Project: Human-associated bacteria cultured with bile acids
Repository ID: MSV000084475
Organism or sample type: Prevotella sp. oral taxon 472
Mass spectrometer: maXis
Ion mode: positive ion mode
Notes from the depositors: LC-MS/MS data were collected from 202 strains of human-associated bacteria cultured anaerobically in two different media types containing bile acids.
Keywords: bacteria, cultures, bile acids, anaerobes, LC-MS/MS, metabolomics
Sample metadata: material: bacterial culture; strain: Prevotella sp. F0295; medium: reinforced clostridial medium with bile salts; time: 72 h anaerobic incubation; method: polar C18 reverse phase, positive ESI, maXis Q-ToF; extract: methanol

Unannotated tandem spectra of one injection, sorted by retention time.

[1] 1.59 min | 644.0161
TOP, over 70%: 644.013. HIGH, 30 to 70%: 642.279. MID, 10 to 30%: 333.275; 147.075; 457.660; 583.994; 86.062; 261.129; 322.113; 434.122; 519.251; 229.124; 411.114; 415.159; 478.688; 473.301; 409.090; 461.153; 339.141; 524.119; 364.149; 560.561; 84.045; 152.057; 229.153; 250.024; 563.293; 393.699.

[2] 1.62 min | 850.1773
TOP, over 70%: 229.155. MID, 10 to 30%: 231.170; 230.160; 86.097. LOW, up to 10%: 622.033; 183.148; 232.175; 101.069; 620.275; 516.217.

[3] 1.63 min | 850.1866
TOP, over 70%: 229.156. MID, 10 to 30%: 230.159; 231.170. LOW, up to 10%: 622.051; 86.097; 173.045; 600.553; 461.677; 644.018; 388.160; 768.450; 547.599.

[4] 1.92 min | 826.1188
TOP, over 70%: 622.029. HIGH, 30 to 70%: 188.072. MID, 10 to 30%: 623.033; 205.098. LOW, up to 10%: 189.075; 146.059; 624.032; 206.103; 540.003; 349.137.

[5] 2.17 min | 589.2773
TOP, over 70%: 285.121; 187.109. HIGH, 30 to 70%: 303.130; 202.084. MID, 10 to 30%: 384.189; 268.092; 286.107; 403.190; 357.181; 257.125; 275.143. LOW, up to 10%: 358.164; 197.131; 259.101; 203.079; 258.110; 356.193; 231.101; 359.177; 287.134; 286.186; 189.114; 84.081; 129.102; 304.133; 490.247; 402.201; 115.048.

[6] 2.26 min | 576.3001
TOP, over 70%: 314.171. HIGH, 30 to 70%: 244.130; 217.120. MID, 10 to 30%: 363.177; 315.170; 266.125; 419.720; 235.120; 573.313; 576.301; 110.072. LOW, up to 10%: 428.217; 500.236; 420.221; 245.131; 218.123; 203.105; 249.099; 129.103; 226.119; 183.150; 517.268; 155.094; 269.151; 357.176; 405.721; 195.112; 101.071.

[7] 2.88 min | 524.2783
TOP, over 70%: 425.211. HIGH, 30 to 70%: 171.150; 376.683; 425.711. MID, 10 to 30%: 199.145; 426.212; 508.239; 377.187. LOW, up to 10%: 172.157; 509.245; 377.686; 126.056; 245.123; 217.135; 486.270; 267.096; 86.097; 480.258; 427.277; 195.114; 167.119; 359.215; 455.271; 98.060; 396.158; 372.691; 120.083; 456.267.

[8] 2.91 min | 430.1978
TOP, over 70%: 380.664. HIGH, 30 to 70%: 430.196; 381.166; 310.163. MID, 10 to 30%: 330.138; 199.185; 296.163; 188.070; 270.129. LOW, up to 10%: 287.159; 381.667; 423.199; 316.145; 371.664; 102.056; 366.179; 372.171; 379.170; 261.130; 215.143; 421.186; 365.676; 86.099; 317.138; 382.159; 331.130; 366.674; 84.045.

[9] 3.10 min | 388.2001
TOP, over 70%: 171.151; 368.675. HIGH, 30 to 70%: 120.082; 342.187; 346.677; 297.145; 177.103. MID, 10 to 30%: 359.667; 361.669; 360.672; 384.663; 347.682; 366.658; 362.658; 369.169; 375.662; 369.680; 385.170; 311.139; 199.148; 300.103; 346.159; 361.175; 306.149.

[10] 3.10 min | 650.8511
TOP, over 70%: 230.115. MID, 10 to 30%: 300.193; 337.225; 201.124; 365.221; 173.130; 594.330; 213.088; 231.117; 581.346. LOW, up to 10%: 609.341; 183.151; 245.130; 202.128; 366.219; 136.076; 301.193; 120.081; 399.203; 233.135; 610.341; 298.182; 217.133; 229.155; 252.134; 235.140; 155.083; 338.229.

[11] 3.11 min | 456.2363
TOP, over 70%: 136.077. HIGH, 30 to 70%: 235.146. MID, 10 to 30%: 137.079; 229.155; 325.171; 405.215. LOW, up to 10%: 383.233; 399.692; 236.151; 443.225; 292.125; 332.185; 374.185; 421.183; 424.208; 258.970; 291.900; 439.194; 151.089; 184.887; 147.072; 247.105; 159.083; 84.080; 264.142; 230.158; 110.069; 131.064.

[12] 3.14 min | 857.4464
TOP, over 70%: 245.115. HIGH, 30 to 70%: 583.321. MID, 10 to 30%: 827.452; 828.433; 833.450; 373.178; 247.123; 584.335; 644.003; 342.180; 439.184; 606.299. LOW, up to 10%: 770.395; 585.327; 472.289; 148.062; 834.438; 772.386; 120.080; 734.380; 637.870; 841.460; 844.903; 854.546; 360.186; 677.376; 230.110; 355.170.

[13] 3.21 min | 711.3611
TOP, over 70%: 428.214. HIGH, 30 to 70%: 673.334; 698.392. MID, 10 to 30%: 189.086; 86.096; 385.710; 295.175; 244.129; 429.230; 323.173; 230.124; 600.322; 599.330; 639.823; 175.125; 419.231; 209.087; 706.326; 645.344; 656.278; 296.161; 689.375; 438.221; 546.975; 617.331; 314.138; 267.143; 668.374.

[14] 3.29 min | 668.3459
TOP, over 70%: 341.182. HIGH, 30 to 70%: 245.128; 244.136. MID, 10 to 30%: 120.080; 110.072; 86.098; 666.360; 87.100; 342.185; 622.869; 454.241; 516.502; 246.123; 343.206; 247.126; 518.832; 344.189; 450.210; 127.089; 369.219; 573.194; 441.755; 474.266; 104.054; 602.245; 614.533; 252.140; 616.832.

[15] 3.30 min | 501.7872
TOP, over 70%: 229.155; 383.226. HIGH, 30 to 70%: 213.160; 155.082; 136.075; 245.128; 286.177; 185.165; 399.199; 217.134. MID, 10 to 30%: 268.167; 86.097; 261.126; 384.234; 230.158; 211.145; 388.191; 186.168; 127.088; 233.128; 367.241; 337.225; 246.132; 278.154; 473.280; 390.184; 457.224. LOW, up to 10%: 86.074.

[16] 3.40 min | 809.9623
TOP, over 70%: 360.194. MID, 10 to 30%: 361.195; 263.141. LOW, up to 10%: 638.351; 459.257; 200.142; 362.198; 363.197; 368.165; 308.194; 391.238; 197.132; 333.059; 409.251; 535.348; 350.171; 580.850; 355.034; 690.368; 781.350; 195.115; 187.882; 265.133; 469.209; 523.265; 556.857; 680.320; 454.976.

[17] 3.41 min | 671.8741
TOP, over 70%: 296.199; 197.129. HIGH, 30 to 70%: 169.135. MID, 10 to 30%: 395.265; 297.194; 198.133. LOW, up to 10%: 367.279; 474.746; 229.150; 171.150; 396.268; 411.288; 602.015; 669.406; 343.198; 466.223; 364.944; 417.252; 475.240; 671.879; 120.084; 199.106; 624.498; 550.793; 607.299; 551.253; 167.118; 464.431.

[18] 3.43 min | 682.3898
TOP, over 70%: 360.193. HIGH, 30 to 70%: 263.140. MID, 10 to 30%: 226.119; 296.197; 653.362; 294.183; 340.164; 679.854; 361.190; 638.346; 630.315; 478.131; 489.266; 409.250; 558.281; 635.345; 426.244; 523.278; 340.222; 213.122; 654.305; 203.118; 287.156; 606.367; 579.295; 665.010. LOW, up to 10%: 120.081; 200.156.

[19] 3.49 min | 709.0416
TOP, over 70%: 200.141; 633.333. HIGH, 30 to 70%: 632.994; 86.096; 230.115. MID, 10 to 30%: 201.144; 594.332; 633.670; 141.105; 365.226; 228.140; 183.119; 229.138; 411.226; 583.326; 601.317; 155.120; 232.123; 393.741; 319.688; 634.004; 383.238; 312.190; 526.829; 602.027; 201.121; 344.181; 312.152.

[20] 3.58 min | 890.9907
TOP, over 70%: 360.189. MID, 10 to 30%: 361.196; 263.143; 850.734; 246.111; 622.018; 245.114; 213.131; 344.179; 560.183; 546.779; 871.723; 459.268; 761.410; 372.198; 558.711; 583.341; 546.300; 423.206; 409.158; 600.267; 332.153; 723.636; 760.436; 861.424; 536.841; 799.800. LOW, up to 10%: 564.242.

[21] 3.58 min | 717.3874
TOP, over 70%: 245.113. HIGH, 30 to 70%: 508.275. MID, 10 to 30%: 409.202; 110.072; 371.197; 86.097; 486.273; 157.103; 195.117; 139.093; 660.601; 666.644; 360.178; 402.835; 499.197; 497.419; 342.173; 419.192; 568.841; 626.330; 703.331; 455.262; 131.001; 345.939; 657.810. LOW, up to 10%: 229.159; 365.224; 584.321.

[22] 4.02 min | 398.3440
TOP, over 70%: 398.342. LOW, up to 10%: 219.188; 212.933; 125.025; 195.980; 348.935; 245.935; 285.954; 334.950; 99.987; 238.099; 142.049; 160.921; 182.074; 131.001; 240.073; 292.078; 80.948; 185.076; 278.949; 318.902; 338.122; 354.855; 365.888; 254.928; 274.915; 338.981; 192.975.

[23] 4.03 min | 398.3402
TOP, over 70%: 398.343. MID, 10 to 30%: 115.961; 131.004. LOW, up to 10%: 206.973; 149.012; 143.002; 136.924; 192.947; 243.931; 273.091; 323.938; 82.984; 272.906; 110.071; 250.192; 260.134; 341.108; 223.049; 238.925; 218.967; 311.038; 151.011; 257.906; 98.983; 105.035; 123.031; 237.984; 282.022.

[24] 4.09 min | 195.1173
TOP, over 70%: 135.046; 107.049. MID, 10 to 30%: 91.053; 179.973; 98.062; 136.049; 97.941. LOW, up to 10%: 89.941; 98.976; 100.937; 152.965; 169.137; 129.024; 148.898; 112.112; 154.073; 167.953; 188.923.

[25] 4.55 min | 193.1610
TOP, over 70%: 135.046. HIGH, 30 to 70%: 107.050. MID, 10 to 30%: 136.047. LOW, up to 10%: 182.999; 98.990; 105.069; 176.144; 77.007; 97.994; 121.970; 187.036; 188.915; 108.053; 151.047; 84.958; 91.056; 109.100; 140.951; 179.077; 105.042; 134.982.

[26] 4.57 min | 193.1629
TOP, over 70%: 135.045. HIGH, 30 to 70%: 107.049. MID, 10 to 30%: 136.046; 79.052; 122.056; 146.099; 125.940; 105.073; 93.046. LOW, up to 10%: 107.080; 168.996; 98.063; 91.055; 139.001; 131.002; 150.981; 136.986.

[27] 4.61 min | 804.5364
TOP, over 70%: 804.538. MID, 10 to 30%: 430.927; 158.971; 568.765; 588.952; 534.978; 624.891; 381.122; 694.782. LOW, up to 10%: 371.140; 418.931; 642.703; 362.879; 582.781; 258.912; 454.021; 629.698; 743.893; 546.945; 622.975; 454.219; 384.805; 472.896; 644.985; 763.861; 318.879; 198.125; 564.740.

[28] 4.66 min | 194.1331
TOP, over 70%: 135.044; 107.050. MID, 10 to 30%: 98.060. LOW, up to 10%: 84.962; 134.945; 108.051; 151.034; 118.061; 155.976; 80.995; 101.952; 119.951; 105.071; 116.931; 154.069; 175.083; 118.941.

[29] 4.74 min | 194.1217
TOP, over 70%: 135.045. HIGH, 30 to 70%: 107.049. MID, 10 to 30%: 194.120. LOW, up to 10%: 116.930; 84.940; 135.092; 126.970; 138.001; 80.057; 138.945; 108.057; 133.061; 168.070; 79.055; 137.100; 171.030; 177.140; 91.053; 163.004; 148.086; 76.929; 105.069.

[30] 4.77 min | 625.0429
TOP, over 70%: 622.029. MID, 10 to 30%: 623.032; 540.007. LOW, up to 10%: 477.991; 558.017; 393.971; 413.978; 475.992; 455.990; 541.011; 331.957; 415.972; 351.960; 353.954.

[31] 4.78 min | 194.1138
TOP, over 70%: 135.045. HIGH, 30 to 70%: 107.053. MID, 10 to 30%: 108.054. LOW, up to 10%: 83.954; 160.055; 107.031; 136.991; 154.060; 124.008; 132.958.

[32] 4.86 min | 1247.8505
TOP, over 70%: 431.278. HIGH, 30 to 70%: 839.564. MID, 10 to 30%: 432.281; 840.568. LOW, up to 10%: 841.571; 449.288; 373.275; 433.284; 855.528; 355.265; 632.412; 374.278; 426.322; 817.585; 632.917; 856.531; 450.292; 842.571; 818.583; 427.326.

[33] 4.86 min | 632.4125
TOP, over 70%: 355.264. MID, 10 to 30%: 356.268; 465.254; 373.274; 447.241; 431.278. LOW, up to 10%: 466.255; 483.265; 374.279; 428.270; 337.254; 448.245; 245.155; 429.233; 357.270; 410.259; 410.758; 432.280; 338.257; 437.270; 467.254; 419.271; 428.772; 484.269; 273.188; 319.243; 401.754; 259.171.

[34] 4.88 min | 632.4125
TOP, over 70%: 355.264. MID, 10 to 30%: 356.267; 465.254; 373.275; 447.241. LOW, up to 10%: 431.278; 466.258; 374.277; 483.264; 337.255; 245.158; 448.247; 432.280; 357.271; 429.230; 213.165; 319.242; 467.257; 410.254; 419.270; 428.773; 428.269; 207.143; 410.761; 437.779; 259.173; 338.255; 159.119.

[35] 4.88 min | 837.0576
TOP, over 70%: 431.278. MID, 10 to 30%: 432.282. LOW, up to 10%: 449.289; 373.275; 355.265; 433.284; 426.323; 450.292; 374.278; 632.411; 632.916.

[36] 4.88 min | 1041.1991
TOP, over 70%: 632.412. HIGH, 30 to 70%: 632.914; 855.528; 373.276; 355.263; 817.581; 856.533. MID, 10 to 30%: 633.416; 623.408; 374.277; 623.911; 818.584; 857.528. LOW, up to 10%: 633.916; 614.905; 837.053; 624.411; 356.269; 634.415; 836.557; 614.401; 837.561; 800.569; 799.572; 819.592; 391.281; 437.271; 428.271.

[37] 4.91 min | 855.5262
TOP, over 70%: 855.529. HIGH, 30 to 70%: 465.252; 447.244; 483.264. MID, 10 to 30%: 466.262; 355.260; 448.237; 432.282; 484.265. LOW, up to 10%: 469.247; 467.257; 373.274; 651.403; 622.032; 631.182; 436.259; 644.023; 683.214; 767.310; 483.854; 642.381; 450.953; 453.257; 681.354; 186.090; 573.317; 633.869; 325.155.

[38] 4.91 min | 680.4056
TOP, over 70%: 355.265. HIGH, 30 to 70%: 373.274. MID, 10 to 30%: 356.263; 651.383; 447.244; 357.273; 437.278. LOW, up to 10%: 632.417; 428.270; 465.245; 642.874; 140.065; 642.384; 652.388; 428.327; 483.284; 585.221; 633.443; 466.239; 623.423; 420.267; 431.280; 173.131; 374.273; 391.301; 456.749; 250.953; 448.233.

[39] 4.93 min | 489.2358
TOP, over 70%: 465.251; 447.245. HIGH, 30 to 70%: 431.282; 80.948. MID, 10 to 30%: 453.256; 411.223; 429.236; 433.247; 483.263; 82.944; 227.142; 454.267; 456.244; 456.746. LOW, up to 10%: 432.270; 179.036; 466.259; 128.952; 467.273; 371.251; 352.172; 448.234; 147.119; 123.118; 235.072; 280.118; 289.224; 303.097.

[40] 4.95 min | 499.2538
TOP, over 70%: 453.262. MID, 10 to 30%: 454.258; 471.276. LOW, up to 10%: 447.239; 455.273; 435.239; 355.428; 456.276; 419.017; 445.241; 93.069; 409.185; 443.233; 232.141; 362.837; 418.250; 375.142; 407.192; 435.271; 436.254; 128.952; 204.180; 206.065; 427.173; 305.173; 310.898; 356.274; 426.249.

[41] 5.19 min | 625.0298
TOP, over 70%: 622.029. MID, 10 to 30%: 623.033; 540.006. LOW, up to 10%: 558.017; 477.990; 393.971; 455.987; 475.996; 541.010; 413.978; 415.974; 351.962; 289.946.

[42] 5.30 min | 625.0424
TOP, over 70%: 622.029. MID, 10 to 30%: 623.031; 540.005. LOW, up to 10%: 477.990; 393.969; 558.018; 455.986; 475.993; 541.007; 331.957; 415.977; 413.977; 289.946; 559.027; 311.952.

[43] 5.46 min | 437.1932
TOP, over 70%: 437.193. LOW, up to 10%: 168.945; 301.153; 174.970; 157.099; 303.135; 269.082; 332.160; 435.250; 211.019; 351.286; 356.829; 129.957; 214.985; 408.878; 256.943; 167.082; 240.911; 259.112; 180.895; 252.955; 284.845; 414.108; 229.041; 128.955; 308.896; 367.255; 132.987.

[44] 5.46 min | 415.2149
TOP, over 70%: 119.086. HIGH, 30 to 70%: 413.264. MID, 10 to 30%: 302.027; 120.089. LOW, up to 10%: 209.016; 210.931; 296.021; 135.009; 136.921; 314.956; 162.056; 142.932; 99.044; 93.074; 368.887; 305.173; 128.954; 188.909; 373.095; 389.244; 350.988; 320.901; 232.914; 276.946; 352.888; 236.959.

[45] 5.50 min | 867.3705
TOP, over 70%: 453.169. HIGH, 30 to 70%: 454.173. MID, 10 to 30%: 455.163. LOW, up to 10%: 226.952; 356.985; 437.185; 516.247; 782.949; 339.135; 438.201; 546.872; 329.906; 669.133; 101.072; 302.990; 512.829; 627.745; 864.460; 638.211; 128.952; 161.096; 453.228; 442.974; 536.967; 620.775; 782.474; 614.871; 440.801.

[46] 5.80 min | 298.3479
TOP, over 70%: 298.350; 186.223. MID, 10 to 30%: 148.081. LOW, up to 10%: 221.156; 164.911; 159.119; 147.053; 223.915; 232.929; 200.039; 109.102; 128.955; 170.929; 209.071; 95.083; 258.995; 282.279; 102.132; 253.142; 255.979; 80.960; 187.227; 247.078; 283.255; 201.164; 278.968; 118.939; 211.062.

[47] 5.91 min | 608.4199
TOP, over 70%: 357.280. MID, 10 to 30%: 358.282; 449.259; 467.270; 431.248. LOW, up to 10%: 450.263; 339.268; 359.283; 432.248; 215.180; 403.775; 412.273; 135.119; 247.168; 147.118; 468.273; 421.278; 221.156; 403.269; 321.261; 394.266; 412.777; 413.235; 195.136; 175.147; 163.146; 275.202; 608.426.

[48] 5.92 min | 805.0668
TOP, over 70%: 415.283. MID, 10 to 30%: 416.286; 433.293. LOW, up to 10%: 357.280; 434.297; 608.420; 608.921; 417.291; 609.425.

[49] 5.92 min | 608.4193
TOP, over 70%: 357.280. HIGH, 30 to 70%: 358.283. MID, 10 to 30%: 449.259; 467.268; 431.248. LOW, up to 10%: 450.260; 432.249; 403.267; 468.270; 339.268; 195.138; 215.179; 321.260; 247.171; 412.769; 359.284; 181.123; 412.275; 175.147; 189.165; 261.182; 249.187; 275.204; 149.132; 413.233; 235.176; 161.133; 223.172.

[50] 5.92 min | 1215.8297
TOP, over 70%: 823.539. HIGH, 30 to 70%: 824.542. MID, 10 to 30%: 825.543; 829.558. LOW, up to 10%: 431.258; 437.265; 826.546; 432.262; 830.556; 827.540; 438.269; 828.532.

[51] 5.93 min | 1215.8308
TOP, over 70%: 823.539. HIGH, 30 to 70%: 824.542. MID, 10 to 30%: 825.546; 829.558. LOW, up to 10%: 431.258; 437.265; 830.558; 826.547; 827.542; 449.259; 467.266; 432.255.
